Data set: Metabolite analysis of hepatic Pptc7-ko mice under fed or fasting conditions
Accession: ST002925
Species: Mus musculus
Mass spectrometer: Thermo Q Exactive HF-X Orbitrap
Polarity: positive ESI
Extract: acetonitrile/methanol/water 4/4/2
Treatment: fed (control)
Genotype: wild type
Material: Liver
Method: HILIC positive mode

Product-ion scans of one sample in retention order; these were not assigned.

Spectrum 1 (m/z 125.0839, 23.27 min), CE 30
59.936(0.039) 83.061(0.198) 84.056(0.049) 84.064(0.223) 125.084(1.000)

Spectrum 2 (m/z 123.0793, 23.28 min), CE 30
82.053(1.000) 123.079(0.074)

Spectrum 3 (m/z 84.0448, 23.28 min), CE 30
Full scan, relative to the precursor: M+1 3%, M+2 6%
56.050(0.304) 84.045(1.000)

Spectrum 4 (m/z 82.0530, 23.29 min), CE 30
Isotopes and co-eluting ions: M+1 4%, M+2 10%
53.998(0.059) 54.035(0.480) 55.038(1.000) 67.030(0.158) 69.929(0.057) 82.053(0.560)

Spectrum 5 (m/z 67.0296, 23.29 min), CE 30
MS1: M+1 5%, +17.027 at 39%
66.994(0.006) 67.030(1.000) 67.055(0.008)

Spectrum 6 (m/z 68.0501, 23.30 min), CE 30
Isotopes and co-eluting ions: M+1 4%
67.030(0.012) 68.027(0.088) 68.033(0.368) 68.050(1.000) 68.086(0.006)

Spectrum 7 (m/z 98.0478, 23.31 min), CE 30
54.035(0.360) 56.038(0.071) 57.045(0.353) 71.061(0.041) 81.045(1.000) 98.048(0.068)

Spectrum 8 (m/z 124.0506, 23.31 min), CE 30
70.014(0.207) 82.007(0.211) 83.056(0.228) 83.061(1.000) 86.902(0.230) 89.959(0.188)

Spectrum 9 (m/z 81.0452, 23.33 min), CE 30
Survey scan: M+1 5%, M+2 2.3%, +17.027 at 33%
54.035(1.000) 81.045(0.354)

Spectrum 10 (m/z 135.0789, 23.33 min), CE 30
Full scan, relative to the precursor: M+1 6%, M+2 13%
84.032(0.094) 93.045(1.000) 94.053(0.916) 107.086(0.044) 108.043(0.059) 135.079(0.629)

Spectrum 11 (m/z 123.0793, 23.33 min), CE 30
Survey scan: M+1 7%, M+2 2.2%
82.053(1.000) 123.079(0.073)

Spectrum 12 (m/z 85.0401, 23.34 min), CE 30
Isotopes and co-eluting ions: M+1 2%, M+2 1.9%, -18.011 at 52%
57.034(0.007) 57.053(0.009) 67.055(0.007) 68.025(0.008) 85.040(1.000)
